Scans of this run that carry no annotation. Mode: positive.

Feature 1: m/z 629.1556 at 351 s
m/z  intensità
104.0413  128
159.0806  225
164.9207  124
170.0328  116
197.0344  140
205.0333  128
216.0897  122
255.1627  144
310.2672  128
318.1428  124
412.1116  144
425.1841  136
435.1038  174
453.1169  1000
454.1259  422
455.1241  182
531.1327  140
611.1351  156

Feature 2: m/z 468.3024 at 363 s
m/z  intensità
58.9390  79
86.0774  83
91.0372  101
124.9846  70
134.9861  78
135.0623  78
184.0620  1000
184.0959  95
185.0595  159
186.0648  89
195.0687  85
222.9288  78
261.0072  89
283.1199  103
285.1573  72
400.2050  70
451.2952  78
466.5233  73

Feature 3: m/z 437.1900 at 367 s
m/z  intensità
149.0579  33
184.0661  42
195.1075  32
214.9689  35
242.9001  34
253.1817  33
264.0994  38
269.0590  30
272.0970  32
281.9669  31
303.1151  60
303.9925  28
357.2369  34
360.1849  31
369.0484  30
381.9218  43
423.2799  28
437.1895  1000

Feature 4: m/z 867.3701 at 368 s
m/z  intensità
102.0351  55
136.0548  46
159.0737  45
176.0463  43
185.1114  43
207.9901  43
277.1407  95
360.1774  70
380.8503  43
392.9207  51
397.2831  45
437.1873  85
446.4331  56
453.1648  1000
453.2751  43
454.1676  540
455.1682  114
456.1616  45

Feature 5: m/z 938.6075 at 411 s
m/z  intensità
136.0612  69
397.1844  62
410.2253  62
431.1654  63
460.2331  72
462.2895  71
485.2614  326
485.3124  70
486.2664  105
488.2746  65
496.3405  63
502.2874  140
518.3253  86
522.3536  64
524.2771  66
544.3350  1000
545.3422  466
546.3391  67

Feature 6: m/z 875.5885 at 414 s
m/z  intensità
104.0908  242
184.0592  104
185.1602  99
266.2732  291
267.2720  102
284.2874  245
393.2087  106
438.2919  1000
439.2950  286
463.2146  107
477.3444  111
482.2499  143
486.2603  120
504.3508  133
519.3897  114
544.3367  184
545.3372  177
689.3387  101

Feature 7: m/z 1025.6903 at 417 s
m/z  intensità
104.0909  216
105.0917  103
313.1804  57
445.2661  93
485.2549  119
502.3101  138
503.4798  57
504.3361  476
505.3499  179
522.3536  105
523.3610  71
544.3356  1000
545.3358  312
545.5111  85
546.3392  61
904.8113  58
1023.6417  70
1025.6912  223

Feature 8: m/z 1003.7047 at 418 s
m/z  intensità
184.0632  274
213.0784  114
249.1489  93
482.3606  253
502.3251  125
503.3457  98
522.2065  104
522.3482  1000
523.3494  180
524.2629  92
524.3958  115
544.3271  315
545.3380  172
550.7607  98
578.3526  106
597.2158  98
1001.6792  98
1003.6996  112

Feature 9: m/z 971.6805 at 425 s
m/z  intensità
104.0901  141
134.9886  143
177.0198  148
310.8631  123
314.2653  112
471.2803  137
507.2119  114
508.3735  1000
509.3802  268
510.3660  123
510.3947  129
511.2774  114
522.3573  120
530.3573  202
531.3622  141
604.3649  120
820.5378  123
968.7016  202

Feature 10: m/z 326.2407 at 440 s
m/z  intensità
86.9652  131
152.0022  155
152.0463  133
158.0504  136
158.9404  123
159.0565  294
159.0820  138
160.0632  244
162.0375  133
170.9960  127
172.0638  881
173.0687  494
177.0303  129
184.0645  153
210.1116  125
214.1124  195
283.1469  133
326.2430  1000

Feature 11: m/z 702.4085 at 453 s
m/z  intensità
80.8822  125
118.0446  137
139.0940  127
181.1541  129
184.0615  1000
205.0875  131
233.0625  131
268.2155  117
332.8943  127
409.2889  352
410.2941  129
411.2931  194
431.9997  121
455.1764  129
503.2461  227
555.3489  188
556.3629  123
702.4130  276

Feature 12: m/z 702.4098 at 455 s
m/z  intensità
125.0761  95
134.0086  95
137.0941  120
153.0458  98
164.9183  91
168.0478  86
184.0616  1000
184.0939  90
227.1910  94
315.0952  249
329.1437  91
333.1218  100
337.3014  93
409.2768  105
484.2682  101
510.2951  140
556.3649  95
702.4011  260

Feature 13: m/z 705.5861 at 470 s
m/z  intensità
65.0482  71
86.0756  77
90.9595  80
130.0882  72
133.0711  118
135.0670  89
135.8700  80
172.1000  93
184.0611  1000
217.1285  102
281.2699  94
307.1412  67
377.2859  77
452.9608  68
562.5193  77
564.3312  69
579.9606  75
667.2477  68

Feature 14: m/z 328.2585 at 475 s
m/z  intensità
98.1309  82
107.0728  64
119.0903  82
149.0487  85
159.0565  358
160.0575  131
167.9834  91
172.0634  119
173.0703  137
186.0860  85
187.0817  71
240.9370  69
242.1420  76
243.1081  72
270.1726  86
287.3169  69
314.9705  92
328.2574  1000

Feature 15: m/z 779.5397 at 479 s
m/z  intensità
184.0611  197
270.2538  41
318.8025  50
339.2816  41
401.2627  1000
402.2646  263
403.2651  41
466.3256  65

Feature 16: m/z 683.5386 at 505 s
m/z  intensità
105.0516  129
134.9906  98
145.9839  149
211.0369  117
227.2235  104
233.0015  117
260.9396  112
271.2614  102
325.2651  102
353.2613  1000
367.2099  114
379.2780  145
385.0361  104
495.3984  121
533.4047  110
566.3537  100
581.3013  121
681.1888  129

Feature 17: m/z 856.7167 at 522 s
m/z  intensità
124.9853  75
184.0621  1000
185.0614  107
204.0754  56
267.2107  63
270.9773  60
283.0093  97
288.2379  70
358.8741  71
379.0339  68
438.2494  69
576.2763  56
670.4775  58
672.5690  58
795.6577  63
854.5930  67
854.6948  72
856.7141  94

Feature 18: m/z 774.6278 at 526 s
m/z  intensità
95.0745  63
154.9949  66
158.9579  60
177.0991  59
184.0624  1000
185.0652  157
186.0623  127
207.0996  60
305.1656  62
346.0356  76
387.1617  75
443.2571  59
447.4313  61
540.4810  60
603.5366  85
633.5797  59
770.6294  58
771.5090  60

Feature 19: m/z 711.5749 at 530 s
m/z  intensità
78.8848  155
134.9912  106
151.9901  115
162.0400  148
184.0614  640
185.0640  301
293.0913  115
337.0981  322
338.0980  169
339.2821  541
339.8952  103
351.2251  160
395.2707  1000
396.2746  214
397.2707  250
442.9312  110
478.3851  103
709.4217  118

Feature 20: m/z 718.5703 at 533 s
m/z  intensità
109.0798  84
124.9820  110
176.8797  89
184.0627  1000
185.0641  128
186.0651  117
329.0681  87
339.2890  160
343.1647  94
395.2774  100
491.9542  87
540.4858  112
561.2240  90
578.5115  117
578.5498  97
579.5209  95
586.4181  89
617.5530  89

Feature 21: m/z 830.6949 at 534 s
m/z  intensità
105.9094  99
122.0505  79
124.9826  86
137.1289  78
171.0090  103
184.0617  1000
192.0154  76
226.9451  78
339.2169  97
368.1404  76
407.2230  86
490.8652  94
651.5389  85
669.4344  78
705.3389  82
771.5098  110
773.5108  79
830.6999  116

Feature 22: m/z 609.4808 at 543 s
m/z  intensità
104.0873  54
105.0946  61
113.0440  47
146.9731  47
224.7851  43
254.9440  46
255.2216  63
274.9315  47
279.1105  44
283.2534  84
310.2920  47
327.2206  1000
327.2874  86
328.2265  368
328.2859  57
385.1382  44
553.3615  152
561.5583  48

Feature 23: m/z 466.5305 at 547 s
m/z  intensità
131.0560  93
134.9910  91
135.9906  126
159.0732  93
163.0343  91
181.0658  115
183.0293  128
184.0366  137
200.8532  104
205.1103  104
242.2743  96
347.1792  95
397.1528  115
407.7408  95
441.7098  130
449.2370  102
458.5629  100
466.5301  1000

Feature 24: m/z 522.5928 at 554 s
m/z  intensità
85.0914  45
155.1581  39
184.8734  85
201.8488  36
215.8442  37
252.8623  44
322.2156  48
338.9165  43
350.3690  48
353.9530  37
381.3296  60
383.2516  35
386.2463  35
394.0800  40
407.3109  36
409.2309  42
470.5421  40
522.5936  1000

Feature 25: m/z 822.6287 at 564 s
m/z  intensità
47.9867  104
89.0393  111
124.9826  124
183.8478  118
184.0615  1000
185.0635  301
211.2108  107
218.9132  128
306.9634  111
312.0381  115
325.2167  107
524.6172  116
536.1956  104
549.4958  111
678.9290  105
754.5359  148
820.6121  115
822.6371  113

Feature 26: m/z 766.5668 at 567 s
m/z  intensità
50.9077  164
158.0042  126
179.1261  135
184.0620  1000
201.0983  135
225.2591  135
242.9251  126
254.8104  157
283.0832  139
283.2538  147
349.1970  130
437.2421  124
442.3156  132
444.8193  141
525.8246  124
605.5333  135
627.5267  132
628.5680  135

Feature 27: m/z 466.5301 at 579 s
m/z  intensità
83.0877  81
103.9988  91
133.0666  79
135.9999  83
150.0087  110
162.0332  81
163.1055  91
240.2617  115
272.3138  91
282.2979  79
294.3039  89
319.9363  105
403.3453  79
428.3056  94
433.2651  103
463.3133  113
464.3323  86
466.5313  1000

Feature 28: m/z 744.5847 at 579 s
m/z  intensità
95.0668  65
111.1014  59
123.1028  60
158.9153  64
176.0547  60
184.0620  1000
185.0670  219
196.0698  57
200.9519  67
265.0861  67
265.2412  89
338.2695  64
342.1011  58
415.1057  66
559.3322  58
605.5411  234
606.5529  91
684.5041  65

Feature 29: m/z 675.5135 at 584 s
m/z  intensità
87.0282  26
139.0165  34
155.0963  26
175.0229  27
201.1208  32
215.0039  29
246.2143  27
270.9865  24
273.0062  29
321.2321  95
322.2361  24
322.9870  55
337.2680  34
377.2599  52
479.3759  23
495.2894  26
551.1973  24
675.5154  1000

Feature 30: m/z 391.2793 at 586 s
m/z  intensità
101.0437  124
103.9894  127
109.0860  106
111.0237  118
121.0072  116
135.0717  130
149.0101  1000
150.0135  207
160.0275  98
164.8646  106
167.0261  122
168.0240  118
171.1364  108
219.1810  118
275.1259  116
306.1978  108
320.3346  102
389.2405  104

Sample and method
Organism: Homo sapiens
Instrument: maXis
Method: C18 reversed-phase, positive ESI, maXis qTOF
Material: sputum
Title: Cross Sectional CF Sputum Samples
Accession: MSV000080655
